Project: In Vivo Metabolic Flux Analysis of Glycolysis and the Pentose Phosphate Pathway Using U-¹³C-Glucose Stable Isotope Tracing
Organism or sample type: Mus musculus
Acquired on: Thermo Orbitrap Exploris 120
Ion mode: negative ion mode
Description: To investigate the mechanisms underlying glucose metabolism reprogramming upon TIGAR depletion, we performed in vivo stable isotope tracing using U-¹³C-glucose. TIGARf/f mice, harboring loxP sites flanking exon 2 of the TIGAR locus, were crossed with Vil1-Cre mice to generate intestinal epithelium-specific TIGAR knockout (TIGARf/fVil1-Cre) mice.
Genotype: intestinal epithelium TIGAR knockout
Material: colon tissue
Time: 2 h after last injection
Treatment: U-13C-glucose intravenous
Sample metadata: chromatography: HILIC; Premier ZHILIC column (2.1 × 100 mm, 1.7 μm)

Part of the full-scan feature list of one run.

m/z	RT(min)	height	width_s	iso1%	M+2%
201.0710	5.34	1.6e6	3	22	22
336.0009	5.34	1.0e6	3	-	-
335.0032	5.34	9.2e5	3	25	-
75.0088	5.34	8.6e5	4	-	-
134.0368	5.34	8.5e5	1	-	-
78.9582	5.34	8.1e5	2	-	-
585.0391	5.34	6.4e5	2	-	-
751.0551	5.34	5.8e5	2	-	-
936.1471	5.34	5.0e5	2	-	-
715.9936	5.34	5.6e5	2	-	-
843.1108	5.34	5.1e5	2	-	-
609.0489	5.34	4.2e5	1	-	-
93.2413	5.34	3.8e5	2	-	-
878.0463	5.35	8.1e5	2	-	-
378.9835	5.35	3.9e5	2	-	-
569.0653	5.35	1.4e6	2	23	-
192.0231	5.35	1.4e6	5	-	-
737.0393	5.35	6.5e5	2	-	-
203.0822	5.35	6.2e5	3	-	-
461.9953	5.35	6.1e5	2	-	-
307.1146	5.35	5.7e5	3	-	-
336.9423	5.35	5.0e5	2	-	-
736.0407	5.35	4.6e5	2	-	-
159.9392	5.35	4.3e5	5	-	-
336.9986	5.35	3.3e5	2	-	-
310.8359	5.35	3.2e5	2	-	-
135.0403	5.35	2.9e5	3	-	-
474.9641	5.35	2.7e5	4	-	-
168.9894	5.35	5.7e5	9	-	-
207.0146	5.35	4.1e5	1	-	-
462.9927	5.36	1.3e6	2	25	-
428.0575	5.36	5.4e5	2	25	-
450.9407	5.36	5.3e5	3	-	-
115.0037	5.36	1.6e6	4	-	-
114.0197	5.36	4.5e5	4	-	-
125.9653	5.37	2.4e6	2	13	-
321.9853	5.37	1.3e6	2	-	-
231.9555	5.37	1.1e6	3	19	-
320.9875	5.37	1.0e6	3	34	55
231.0623	5.37	5.5e5	2	-	-
144.9760	5.37	2.8e5	2	-	-
115.9207	5.37	2.3e6	2	-	-
143.9758	5.37	2.3e6	3	17	-
133.0336	5.37	2.1e6	2	-	-
217.8539	5.37	1.7e6	2	-	-
112.0517	5.37	1.3e6	13	-	-
99.9258	5.37	8.6e5	4	-	-
228.9446	5.37	6.1e5	7	-	-
287.0498	5.37	3.4e5	2	-	-
169.9551	5.37	3.3e5	3	-	-
325.9909	5.37	3.2e5	3	-	-
360.9981	5.37	2.7e5	2	-	-
126.9654	5.37	2.7e5	2	-	-
362.9940	5.37	2.6e5	4	23	-
261.0728	5.38	1.2e6	2	13	-
272.8832	5.38	7.1e5	11	-	-
343.9671	5.38	2.5e5	3	-	-
192.9114	5.38	5.3e5	3	-	-
176.8953	5.39	4.5e5	2	-	-
134.0472	5.39	3.8e5	7	-	-
124.0074	5.39	9.1e5	1	-	-
114.9341	5.39	4.3e5	3	-	-
199.8510	5.39	4.0e5	4	-	-
176.8953	5.40	4.7e5	7	-	-
88.0404	5.41	1.0e6	3	-	-
99.9257	5.41	4.5e5	2	-	-
124.0074	5.41	1.8e6	1	3	5
192.9114	5.41	5.1e5	3	-	-
236.9528	5.41	3.5e5	11	-	-
200.0564	5.42	3.0e5	2	18	-
87.0087	5.42	2.4e5	3	-	-
118.9269	5.42	2.9e5	4	-	-
420.9594	5.43	3.1e5	2	13	-
199.8510	5.44	4.0e5	4	-	-
439.9669	5.44	3.6e5	3	11	-
647.0646	5.44	3.2e5	2	26	-
345.0102	5.44	2.8e5	3	15	-
500.9312	5.44	2.4e5	2	-	-
438.9694	5.44	3.0e5	2	-	-
287.9817	5.44	6.1e5	2	17	9
188.0564	5.44	5.6e5	2	16	13
118.9269	5.44	2.7e5	2	-	-
253.0500	5.45	2.6e5	2	16	-
239.0343	5.46	2.4e5	3	12	-
175.0441	5.46	9.3e5	1	-	-
130.0510	5.46	8.5e5	1	-	-
177.0508	5.47	4.0e5	1	-	-
114.0197	5.47	1.4e6	1	12	-
136.8917	5.47	6.3e5	8	-	-
274.9661	5.48	5.8e5	2	-	-
100.9336	5.48	4.1e5	2	-	-
217.0030	5.48	3.8e5	21	-	-
271.9716	5.48	3.3e5	2	19	13
238.9688	5.48	3.1e5	19	-	-
211.9656	5.48	2.9e5	2	13	-
134.8947	5.48	2.1e6	12	-	-
130.0510	5.48	1.6e6	2	11	9
88.0404	5.48	1.5e6	3	-	-
117.9287	5.48	1.3e6	8	8	-
156.0302	5.48	6.4e5	2	11	8
177.0509	5.48	5.0e5	2	-	-
235.9789	5.48	3.0e5	20	-	-
135.8948	5.48	2.6e5	9	-	-
276.9765	5.48	2.5e5	2	-	-
114.0197	5.48	1.5e6	2	11	5
160.0615	5.49	5.0e5	2	8	-
118.9269	5.49	3.3e5	2	-	-
237.8712	5.49	4.5e5	10	-	-
242.8728	5.49	2.4e5	10	-	-
370.9227	5.50	2.6e5	6	-	-
340.7960	5.50	2.6e5	9	-	-
236.8705	5.50	2.6e5	10	-	-
411.9355	5.50	2.5e5	6	-	-
117.9287	5.51	1.3e6	3	-	-
234.8722	5.51	4.1e5	10	-	-
304.9791	5.51	2.8e5	10	-	-
195.9058	5.51	1.4e6	11	-	-
191.9838	5.51	8.6e5	13	-	-
114.9341	5.51	6.3e5	8	-	-
201.0255	5.51	5.9e5	8	-	-
239.8714	5.51	2.5e5	10	-	-
196.9026	5.51	2.4e5	11	-	-
240.8707	5.52	6.4e5	10	-	-
192.9114	5.52	5.3e5	3	-	-
176.8953	5.52	4.7e5	2	-	-
238.8701	5.52	4.5e5	10	-	-
78.9590	5.52	3.6e5	3	-	-
99.9257	5.52	3.2e5	5	-	-
101.0244	5.53	1.9e6	1	-	-
171.0063	5.53	5.8e5	1	-	-
102.0277	5.53	3.6e5	1	-	-
226.9286	5.53	2.5e5	1	-	-
200.9497	5.53	1.5e6	2	15	7
145.0143	5.53	1.1e6	2	-	-
100.9336	5.53	7.1e5	2	-	-
156.9598	5.53	4.3e5	2	17	-
174.0163	5.53	3.5e5	1	-	-
217.8539	5.54	2.6e6	10	9	3
101.0244	5.54	2.1e6	1	-	-
178.8842	5.54	1.5e6	1	-	-
191.0197	5.54	7.2e5	1	-	-
168.9893	5.54	4.5e5	2	-	-
662.9926	5.54	3.9e5	3	43	46
244.9396	5.54	3.0e5	2	-	-
558.0644	5.54	2.5e6	2	22	9
99.0087	5.54	1.1e6	1	-	-
197.8949	5.54	1.1e6	1	22	-
172.0097	5.54	8.3e5	1	-	-
628.0562	5.54	4.2e5	2	46	21
422.9538	5.54	3.2e5	2	-	-
210.9106	5.54	2.5e5	2	-	-
348.9089	5.55	2.4e6	2	14	4
119.0260	5.55	1.3e6	1	-	-
391.0326	5.55	1.2e6	3	-	-
96.9696	5.55	1.1e6	1	-	-
287.9451	5.55	5.2e5	3	-	-
111.0200	5.55	4.9e5	3	-	-
351.9190	5.55	3.2e5	2	-	-
390.0363	5.55	2.8e5	3	-	-
312.8879	5.55	2.6e5	2	-	-
661.9938	5.55	2.5e5	3	-	-
197.8950	5.55	1.7e6	2	14	-
705.9994	5.55	1.1e6	2	52	36
194.9005	5.55	7.5e5	3	-	-
302.5336	5.55	6.6e5	2	39	-
370.8568	5.55	6.0e5	2	-	-
179.8844	5.55	6.0e5	3	-	-
198.8932	5.55	4.7e5	3	-	-
159.9392	5.55	3.2e5	12	-	-
322.8359	5.55	3.2e5	2	-	-
366.9656	5.55	3.1e5	2	-	-
286.9473	5.55	3.0e5	2	-	-
709.0087	5.55	3.0e5	2	53	35
235.9106	5.55	2.8e5	2	-	-
218.9513	5.55	2.8e5	2	-	-
237.9206	5.55	2.5e5	2	-	-
352.8464	5.55	2.5e5	2	-	-
174.0164	5.56	2.5e6	2	-	-
74.0328	5.56	2.1e6	2	-	-
234.9105	5.56	2.0e6	2	8	4
346.0301	5.56	1.2e6	2	-	-
258.0385	5.56	5.9e5	3	-	-
329.9370	5.56	4.1e5	3	-	-
120.0294	5.56	4.1e5	2	-	-
217.9447	5.56	3.7e5	2	-	-
222.9105	5.56	3.5e5	2	-	-
176.8898	5.56	3.1e5	2	-	-
262.8147	5.56	2.4e5	2	-	-
180.8999	5.56	2.6e6	1	-	-
99.0088	5.56	2.4e6	2	13	8
202.0788	5.56	1.7e6	3	20	-
401.0255	5.56	1.1e6	2	19	10
211.0013	5.56	1.0e6	2	-	-
409.0430	5.56	6.1e5	4	15	-
201.0710	5.56	6.0e5	3	23	15
252.9211	5.56	4.3e5	2	-	-
954.1204	5.56	3.6e5	1	37	-
250.9727	5.56	3.1e5	2	-	-
179.8921	5.57	1.7e6	2	-	-
191.0197	5.57	1.6e6	2	23	-
